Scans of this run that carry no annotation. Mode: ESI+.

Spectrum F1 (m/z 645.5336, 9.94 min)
520.5047 100; 502.4944 96; 264.2528 83; 503.4973 41; 521.5087 37; 280.2493 31; 339.1832 29; 500.4784 27; 518.4888 23; 262.2384 20; 265.2563 13; 643.4791 12; 643.4572 11; 501.4819 9

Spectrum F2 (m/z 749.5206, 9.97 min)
749.5203 100; 497.3055 19; 493.2732 8; 498.3087 5; 313.2617 3; 494.2768 2; 746.5649 2; 747.5616 1; 184.0506 1; 475.3229 1; 499.3087 1; 239.2207 1; 91.0047 1; 495.2828 1

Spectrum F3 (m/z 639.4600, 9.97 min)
639.4606 100; 579.4394 12; 385.2267 9; 518.4891 6; 637.4460 6; 500.4825 6; 581.4547 5; 580.4412 5; 262.2371 5; 383.2087 4; 339.1822 3; 317.1990 3; 582.4513 2; 323.1883 2

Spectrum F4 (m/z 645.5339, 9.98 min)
520.5062 100; 502.4952 95; 264.2531 81; 503.4974 44; 521.5089 40; 280.2492 39; 642.4790 36; 518.4885 25; 500.4806 24; 643.4843 17; 262.2372 17; 265.2563 14; 317.1987 12; 643.4421 11

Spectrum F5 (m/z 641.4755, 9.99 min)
641.4763 100; 502.4951 32; 520.5059 30; 639.4590 23; 264.2535 23; 500.4801 13; 280.2485 11; 518.4899 10; 581.4542 9; 262.2381 7; 385.2246 7; 503.4984 5; 521.5066 4; 582.4542 4

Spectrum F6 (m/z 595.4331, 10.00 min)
595.4324 100; 339.1818 9; 593.4427 7; 341.1994 3; 592.4208 3; 577.4182 3; 337.1637 2; 340.1860 2; 325.2024 2; 592.6732 2; 579.4338 1; 283.1543 1; 323.1838 1; 343.2110 1

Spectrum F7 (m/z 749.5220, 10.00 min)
749.5208 100; 746.5588 26; 747.5667 20; 497.3065 20; 184.0506 14; 428.3689 9; 612.4993 6; 581.4496 5; 158.9411 4; 498.3057 4; 361.2609 4; 493.2710 4; 325.1989 4; 429.3718 4

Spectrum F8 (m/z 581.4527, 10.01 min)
581.4524 100; 325.2027 13; 579.4354 11; 323.1875 7; 324.1897 3; 327.2175 3; 326.2046 2; 235.1890 2; 578.4188 2; 95.0522 1; 175.1219 1; 251.1756 1; 147.0909 1; 121.0702 1

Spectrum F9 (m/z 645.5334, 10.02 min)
502.4960 100; 520.5049 99; 264.2531 87; 280.2486 38; 521.5104 35; 503.4955 35; 642.4780 27; 643.4647 25; 518.4915 24; 500.4803 20; 262.2361 18; 265.2550 16; 535.3223 15; 501.4826 11

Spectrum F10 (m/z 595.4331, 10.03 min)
595.4317 100; 593.4189 24; 337.1674 18; 339.1791 6; 341.1980 4; 592.4277 4; 592.6784 3; 340.1882 3; 281.2489 3; 593.6731 3; 343.2112 3; 579.4355 2; 338.1732 2; 159.0923 2

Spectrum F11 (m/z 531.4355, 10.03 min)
531.4353 100; 529.4183 14; 407.3070 4; 528.4052 4; 447.3347 1; 445.3685 1; 95.0533 1; 408.3105 1; 405.3283 1; 133.0745 1; 528.4797 1; 121.0708 1; 107.0542 1

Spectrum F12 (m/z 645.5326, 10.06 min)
520.5055 100; 502.4946 95; 264.2534 77; 521.5094 47; 503.4995 46; 643.4897 39; 280.2492 33; 642.4787 22; 518.4902 22; 500.4773 21; 262.2379 16; 265.2568 16; 501.4857 10; 281.2517 8

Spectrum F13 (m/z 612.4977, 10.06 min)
612.5034 100; 609.4468 20; 610.5044 12; 569.4145 9; 609.6710 9; 610.4303 9; 84.9930 9; 282.2633 8; 343.2130 8; 95.0512 7; 341.1975 7; 121.0702 6; 555.4365 6; 159.0881 5

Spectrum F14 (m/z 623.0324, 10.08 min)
623.0323 100; 540.0041 84; 477.9859 32; 558.0135 27; 393.9633 17; 475.9886 16; 455.9831 16; 413.9701 13; 262.2363 13; 621.4504 10; 415.9662 10; 541.0048 9; 351.9500 9; 620.4740 8

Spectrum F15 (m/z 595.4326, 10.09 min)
595.4330 100; 593.4241 15; 337.1663 12; 531.4356 9; 339.1811 7; 592.6785 4; 341.1987 4; 338.1681 3; 593.6725 3; 592.4335 3; 159.0879 2; 317.1923 2; 579.4377 2; 532.4413 1

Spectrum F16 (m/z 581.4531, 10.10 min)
325.2020 100; 581.4525 69; 326.2057 22; 107.0536 16; 579.4396 8; 578.4431 8; 267.1958 7; 159.0918 7; 133.0729 5; 147.0895 4; 211.1280 4; 173.1087 4; 145.0742 4; 327.2133 4

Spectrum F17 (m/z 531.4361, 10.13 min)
531.4357 100; 529.4194 34; 389.2955 3; 528.4103 1; 402.3017 1; 391.3120 1

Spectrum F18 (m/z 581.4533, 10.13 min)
581.4525 100; 325.2011 94; 578.4465 80; 579.4394 44; 326.2057 25; 107.0532 13; 121.0705 8; 323.1866 7; 159.0913 6; 327.2155 6; 295.1723 4; 285.2066 4; 267.1963 4; 296.1792 4

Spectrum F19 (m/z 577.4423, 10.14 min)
577.4435 100; 325.2018 11; 295.1741 7; 575.3968 6; 575.4614 5; 574.4468 3; 323.1853 3; 535.3956 3; 107.0543 2; 296.1775 2; 321.1690 1; 237.1292 1; 326.2040 1; 159.0936 1

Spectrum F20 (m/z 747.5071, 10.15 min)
744.5432 100; 745.5427 79; 747.5099 71; 184.0513 44; 251.0749 32; 576.4996 21; 269.0887 16; 104.0740 14; 428.3651 9; 577.5047 9; 583.4339 8; 572.3909 7; 578.5115 7; 233.0672 7

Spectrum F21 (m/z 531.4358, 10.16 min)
531.4350 100; 529.4202 90; 528.4092 4; 391.3095 2

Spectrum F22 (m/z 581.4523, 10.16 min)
581.4529 100; 579.4373 99; 325.2032 64; 326.2050 17; 578.4446 16; 323.1862 12; 327.2163 7; 578.5052 6; 107.0548 5; 159.0928 4; 133.0730 4; 147.0899 3; 121.0728 3; 95.0516 3

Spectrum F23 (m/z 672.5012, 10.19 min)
416.2523 100; 417.2546 24; 352.2517 24; 672.5023 11; 418.2515 7; 353.2565 5; 669.4839 5; 670.5497 4; 669.5372 4; 608.5035 4; 218.1307 3; 609.4984 3; 670.4717 2

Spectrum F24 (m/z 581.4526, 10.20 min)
579.4358 100; 581.4510 82; 325.2015 60; 327.2157 15; 326.2049 13; 323.1839 9; 578.4246 8; 107.0544 4; 324.1881 3; 161.1082 3; 322.1773 2; 95.0510 2; 578.4955 2; 119.0539 2

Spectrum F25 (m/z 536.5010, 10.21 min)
262.2370 100; 263.2399 20; 280.2483 19; 250.2372 7; 533.4482 5; 281.2523 4; 256.2470 4; 518.4882 3; 534.4525 3; 264.2453 2; 94.0312 2

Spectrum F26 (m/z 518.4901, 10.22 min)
262.2368 100; 263.2401 25; 280.2490 14; 250.2372 11; 94.0305 4; 281.2516 4; 500.4796 3; 515.4015 3; 121.0717 3; 122.0661 2; 256.2485 2

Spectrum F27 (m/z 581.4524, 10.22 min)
581.4523 100; 579.4358 66; 578.4235 42; 327.2175 41; 325.2016 21; 323.1855 16; 262.2387 11; 326.2058 9; 328.2196 7; 280.2493 5; 107.0548 4; 275.1863 4; 263.2359 4; 322.1749 4

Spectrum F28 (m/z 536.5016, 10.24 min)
262.2370 100; 263.2405 23; 280.2489 18; 250.2371 9; 281.2521 5; 256.2480 4; 94.0311 3; 518.4891 3; 264.2465 2; 282.2636 2

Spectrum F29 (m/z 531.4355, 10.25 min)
529.4197 100; 531.4346 79; 262.2363 37; 280.2491 8; 250.2363 5; 256.2460 2

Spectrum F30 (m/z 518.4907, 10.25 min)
262.2375 100; 263.2408 18; 280.2484 18; 250.2373 11; 515.3493 11; 281.2523 6; 516.4129 6; 256.2480 6; 516.3492 6; 515.4062 5; 93.0358 4; 518.4854 4; 107.0527 4; 94.0324 4

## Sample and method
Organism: Sarcophyton glaucum
Instrument: maXis
Study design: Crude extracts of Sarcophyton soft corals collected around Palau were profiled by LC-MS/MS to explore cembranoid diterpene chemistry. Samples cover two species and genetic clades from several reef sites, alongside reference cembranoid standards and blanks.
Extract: dichloromethane-methanol (1:1)
Method: C18 reverse phase, ESI positive, maXis
Material: soft coral crude extract
Latitude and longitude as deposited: 7.70 N, 134.56 E
Strain: S. glaucum clade D
Data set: Sarcophyton coral samples from Palau
Keywords: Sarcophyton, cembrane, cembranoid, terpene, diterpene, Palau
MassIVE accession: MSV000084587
